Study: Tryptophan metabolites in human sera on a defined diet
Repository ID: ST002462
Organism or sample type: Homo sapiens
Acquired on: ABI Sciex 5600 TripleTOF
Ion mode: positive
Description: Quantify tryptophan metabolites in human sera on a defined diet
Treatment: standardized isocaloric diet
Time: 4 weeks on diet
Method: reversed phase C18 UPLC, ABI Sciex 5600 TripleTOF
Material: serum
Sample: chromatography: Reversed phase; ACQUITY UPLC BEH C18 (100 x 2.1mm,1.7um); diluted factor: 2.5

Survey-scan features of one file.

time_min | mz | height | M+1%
2.34 | 149.075 | 3.7e3 | 13
2.34 | 131.062 | 3.2e3 | -
2.34 | 107.059 | 1.2e3 | -
2.38 | 103.063 | 6.2e3 | 13
2.46 | 247.158 | 1.5e3 | -
2.72 | 310.167 | 2.3e3 | -
2.72 | 130.979 | 2.3e3 | -
2.72 | 328.180 | 2.3e3 | -
2.72 | 112.966 | 1.7e3 | -
2.72 | 352.357 | 1.3e3 | -
2.72 | 117.946 | 1.3e3 | -
2.72 | 89.947 | 1.3e3 | -
2.76 | 100.084 | 4.7e3 | -
2.88 | 87.087 | 1.3e3 | -
3.07 | 188.090 | 1.5e5 | -
3.07 | 189.094 | 3.7e4 | 10
3.07 | 146.075 | 1.2e4 | -
3.07 | 130.077 | 1.5e3 | -
3.11 | 217.129 | 1.4e3 | -
3.22 | 185.101 | 1.2e3 | -
3.26 | 176.093 | 3.9e3 | -
3.30 | 246.199 | 4.2e3 | 19
3.41 | 352.357 | 8.2e3 | -
3.41 | 353.361 | 3.4e3 | 18
3.41 | 210.947 | 1.5e3 | 7
3.72 | 130.979 | 3.5e3 | 7
3.84 | 114.102 | 2.2e3 | -
3.87 | 199.118 | 1.8e3 | -
3.99 | 188.091 | 4.3e3 | -
4.03 | 114.101 | 1.2e3 | -
4.10 | 169.104 | 2.4e3 | -
4.10 | 227.116 | 2.3e3 | 15
4.10 | 151.091 | 1.6e3 | -
4.10 | 123.092 | 1.4e3 | -
4.14 | 195.085 | 1.2e3 | -
4.22 | 112.966 | 2.5e3 | -
4.22 | 89.947 | 1.4e3 | -
4.26 | 96.969 | 3.9e3 | -
4.26 | 158.978 | 3.8e3 | 11
4.37 | 156.118 | 1.5e3 | -
4.49 | 195.109 | 3.6e4 | 14
4.53 | 160.149 | 1.2e3 | -
4.60 | 180.119 | 1.3e3 | 14
4.72 | 211.118 | 2.0e3 | -
4.72 | 153.106 | 1.8e3 | -
4.72 | 171.119 | 1.4e3 | -
4.72 | 253.134 | 1.2e3 | -
4.79 | 105.043 | 1.1e4 | -
4.79 | 217.132 | 8.3e3 | -
4.79 | 180.085 | 6.9e3 | -
4.91 | 117.946 | 1.5e3 | -
4.95 | 265.150 | 1.5e4 | -
4.95 | 130.062 | 2.4e3 | -
5.10 | 187.117 | 4.1e3 | -
5.10 | 227.115 | 3.4e3 | 21
5.18 | 195.103 | 1.2e4 | 13
5.18 | 314.198 | 1.1e4 | -
5.18 | 489.290 | 5.1e3 | 123
5.18 | 120.092 | 1.5e3 | -
5.29 | 183.122 | 1.5e3 | -
5.29 | 187.117 | 1.4e3 | -
5.41 | 123.092 | 1.2e3 | -
5.60 | 170.135 | 1.5e4 | -
5.60 | 152.122 | 5.9e3 | -
5.60 | 142.137 | 5.1e3 | -
5.60 | 227.154 | 5.1e3 | 24
5.60 | 153.107 | 5.1e3 | 11
5.60 | 135.094 | 3.3e3 | -
5.60 | 125.108 | 3.0e3 | -
5.60 | 316.100 | 1.7e3 | -
5.60 | 107.095 | 1.7e3 | -
5.79 | 211.168 | 3.2e3 | 18
5.79 | 271.148 | 1.2e3 | -
5.91 | 241.133 | 1.7e3 | -
5.91 | 151.090 | 1.4e3 | -
6.10 | 194.137 | 9.0e3 | 16
6.10 | 172.151 | 8.9e3 | 16
6.10 | 155.122 | 7.3e3 | 15
6.10 | 109.111 | 4.2e3 | 11
6.10 | 212.150 | 1.3e3 | -
6.25 | 286.237 | 5.4e3 | -
6.36 | 241.133 | 5.2e3 | -
6.36 | 201.135 | 4.8e3 | -
6.40 | 153.039 | 1.7e3 | -
6.56 | 241.133 | 8.4e3 | 20
6.56 | 201.135 | 3.8e3 | -
6.56 | 272.066 | 1.2e3 | -
6.63 | 303.211 | 3.2e3 | -
6.75 | 239.119 | 3.5e3 | -
6.75 | 173.099 | 1.3e3 | 17
6.79 | 153.039 | 1.9e3 | -
6.90 | 184.153 | 3.6e3 | -
6.90 | 224.152 | 1.9e3 | -
6.98 | 273.201 | 1.2e3 | 18
7.28 | 176.089 | 2.0e3 | -
7.28 | 130.077 | 1.8e3 | -
7.40 | 311.185 | 1.7e3 | -
7.44 | 211.117 | 3.9e3 | 14
7.44 | 125.108 | 2.8e3 | -
7.44 | 195.121 | 1.6e3 | -
